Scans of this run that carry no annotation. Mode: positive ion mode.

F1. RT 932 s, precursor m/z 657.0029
319.0794 / 100; 321.0862 / 53; 375.0651 / 25; 377.1126 / 17; 654.4023 / 16; 466.3343 / 12
654.5985 / 11; 322.1417 / 10; 638.6237 / 9; 545.2521 / 8

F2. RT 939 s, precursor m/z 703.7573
591.2896 / 100; 388.9229 / 58; 569.3647 / 47; 475.0703 / 31; 453.0470 / 30; 686.3686 / 27
701.3373 / 27; 470.1156 / 20; 337.0564 / 19; 633.5089 / 19

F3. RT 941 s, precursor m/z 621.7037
457.1281 / 100; 619.2977 / 45; 367.0881 / 32; 458.1538 / 24; 604.2232 / 22; 603.0421 / 20
491.2115 / 15; 539.2362 / 14; 601.4473 / 12; 603.2438 / 12

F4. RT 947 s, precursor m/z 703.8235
701.6228 / 100; 621.3935 / 97; 446.0843 / 89; 622.3820 / 88; 574.2103 / 68; 701.4059 / 67
471.3658 / 54; 389.0486 / 53; 619.4134 / 44; 569.3527 / 38

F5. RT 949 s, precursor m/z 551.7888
298.2659 / 100; 492.3655 / 23; 343.0595 / 21; 521.1785 / 20; 282.1782 / 19; 381.9906 / 18
240.9904 / 15; 494.2091 / 14; 468.3366 / 12; 393.1161 / 10

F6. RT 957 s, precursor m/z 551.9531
424.9531 / 100; 521.3041 / 80; 420.1781 / 71; 453.2611 / 63; 298.2464 / 59; 534.3879 / 59
549.4933 / 59; 449.1292 / 45; 408.2093 / 44; 473.1837 / 32

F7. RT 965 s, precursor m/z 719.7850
717.4976 / 100; 605.3939 / 23; 569.3354 / 15; 472.0222 / 12; 382.8655 / 11; 335.2093 / 11
281.0920 / 10; 684.5843 / 10; 672.1963 / 10; 575.3970 / 10

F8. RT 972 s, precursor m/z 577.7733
559.2842 / 100; 575.2954 / 71; 392.9664 / 38; 496.2407 / 36; 557.9597 / 31; 475.4461 / 29
560.1953 / 27; 474.0218 / 26; 447.0182 / 25; 320.1016 / 25

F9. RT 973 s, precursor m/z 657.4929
655.5126 / 100; 321.0497 / 97; 317.0280 / 32; 377.1023 / 25; 497.2616 / 21; 531.2778 / 16
374.1609 / 15; 455.3438 / 14; 319.0948 / 13; 459.1082 / 10

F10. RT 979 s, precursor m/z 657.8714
321.0553 / 100; 377.0963 / 21; 322.1473 / 18; 655.4761 / 10; 378.0529 / 6; 317.1295 / 4
323.1953 / 4; 379.0170 / 2; 319.0819 / 2; 653.6462 / 2

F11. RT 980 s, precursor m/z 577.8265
559.2509 / 100; 575.3915 / 91; 561.2058 / 39; 320.9270 / 37; 323.1171 / 26; 182.8499 / 25
417.0882 / 23; 265.0532 / 23; 447.0212 / 18; 178.8969 / 17

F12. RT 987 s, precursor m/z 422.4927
336.0720 / 100; 337.0945 / 40; 134.0532 / 11; 378.1868 / 10; 148.0099 / 9; 338.2538 / 9
322.0304 / 9; 377.1575 / 6; 196.0215 / 5; 351.1484 / 5

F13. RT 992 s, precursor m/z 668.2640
587.3306 / 100; 586.3829 / 41; 588.3534 / 15; 269.0125 / 9; 633.4293 / 4; 531.3708 / 3
623.2811 / 3; 530.1566 / 3; 650.7719 / 3; 649.6252 / 2

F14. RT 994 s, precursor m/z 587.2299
474.1517 / 100; 530.2705 / 83; 531.1570 / 31; 475.1896 / 28; 445.2719 / 12; 512.1584 / 11
335.0745 / 10; 281.0610 / 9; 569.3657 / 8; 531.3571 / 7

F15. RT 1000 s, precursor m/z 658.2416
319.1031 / 100; 321.1470 / 80; 377.1013 / 25; 602.2933 / 23; 375.0417 / 19; 339.1226 / 16
640.5001 / 16; 376.1418 / 15; 320.0035 / 14; 601.3313 / 14

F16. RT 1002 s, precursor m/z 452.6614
312.2560 / 100; 310.2811 / 23; 313.1569 / 20; 184.0923 / 13; 311.2416 / 10; 178.0635 / 8
435.1109 / 8; 187.0999 / 6; 433.1803 / 5; 328.2606 / 5

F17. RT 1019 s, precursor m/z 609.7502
366.9728 / 100; 381.1063 / 93; 551.2029 / 93; 536.1792 / 73; 539.4601 / 73; 562.2468 / 72
215.0219 / 70; 199.1161 / 54; 540.8412 / 49; 549.0746 / 49

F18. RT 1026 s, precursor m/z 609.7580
367.1169 / 100; 326.2267 / 73; 526.9941 / 70; 550.7421 / 62; 327.3341 / 56; 591.5276 / 55
361.2716 / 50; 551.1808 / 49; 353.1470 / 49; 252.9910 / 47

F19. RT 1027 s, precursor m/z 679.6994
595.3064 / 100; 596.2728 / 39; 565.1809 / 20; 677.3735 / 16; 597.2653 / 14; 425.1826 / 10
661.2642 / 9; 421.9909 / 9; 662.6381 / 8; 617.4303 / 7

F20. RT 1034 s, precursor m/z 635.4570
376.9928 / 100; 595.4283 / 93; 570.1492 / 91; 397.3032 / 77; 371.2108 / 75; 313.0219 / 73
591.2451 / 64; 536.3040 / 63; 222.8972 / 56; 552.3015 / 56

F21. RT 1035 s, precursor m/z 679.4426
595.2979 / 100; 596.2932 / 36; 597.2278 / 33; 659.6675 / 18; 598.2352 / 18; 565.1592 / 18
662.0875 / 17; 660.6294 / 13; 467.1483 / 11; 198.7716 / 11

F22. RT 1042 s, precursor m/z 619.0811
421.8970 / 100; 424.9284 / 98; 276.8971 / 96; 598.4896 / 70; 537.5345 / 64; 313.0850 / 58
537.2158 / 56; 603.1514 / 54; 487.1780 / 52; 599.4011 / 45

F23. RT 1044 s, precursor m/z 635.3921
551.7051 / 100; 575.1199 / 100; 633.4434 / 72; 577.5536 / 68; 575.9373 / 54; 259.8344 / 48
618.5845 / 44; 478.3343 / 44; 490.2404 / 43; 552.7766 / 40

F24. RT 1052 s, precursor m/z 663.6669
607.2830 / 100; 551.2675 / 69; 495.0650 / 26; 608.2910 / 25; 552.0435 / 24; 496.0540 / 22
617.2684 / 15; 523.3862 / 14; 304.6780 / 11; 606.9172 / 9

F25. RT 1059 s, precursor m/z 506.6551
268.2692 / 100; 423.0231 / 53; 267.9969 / 40; 343.9395 / 39; 341.9772 / 36; 266.0735 / 34
226.9791 / 30; 422.3987 / 28; 341.0483 / 25; 423.8843 / 25

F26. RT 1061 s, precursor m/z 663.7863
551.1907 / 100; 607.2595 / 88; 552.1514 / 47; 608.3015 / 29; 495.1842 / 20; 631.9291 / 13
549.1971 / 11; 562.9170 / 8; 552.5136 / 7; 286.1165 / 7

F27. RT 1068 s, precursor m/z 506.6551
268.1940 / 100; 226.8506 / 57; 343.0992 / 43; 340.9402 / 35; 421.9594 / 27; 451.1783 / 25
271.0218 / 23; 439.8654 / 18; 284.1151 / 17; 422.8036 / 13

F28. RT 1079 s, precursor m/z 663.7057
551.1720 / 100; 607.2598 / 87; 552.2070 / 67; 496.0471 / 57; 495.1468 / 55; 491.1781 / 35
659.6337 / 25; 580.0220 / 22; 608.2469 / 19; 551.4160 / 18

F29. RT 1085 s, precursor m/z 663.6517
551.2026 / 100; 607.3310 / 88; 608.3036 / 38; 495.1496 / 19; 569.8967 / 17; 581.0262 / 15
495.9619 / 13; 581.6467 / 13; 333.9224 / 13; 335.1155 / 12

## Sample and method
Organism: Fungi
Acquired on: amaZon X
Preparation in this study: Crude extracts of fungal strains in pure culture analysed by UPLC-ESI-MS/MS on an amaZon X ion trap.
Material: crude extract of pure fungal culture
Setting: root endosphere isolate
Method: UPLC-ESI-MS/MS, amaZon X
Title: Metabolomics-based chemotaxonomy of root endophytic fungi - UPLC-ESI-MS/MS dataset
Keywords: Endophytes, Fungi
Accession: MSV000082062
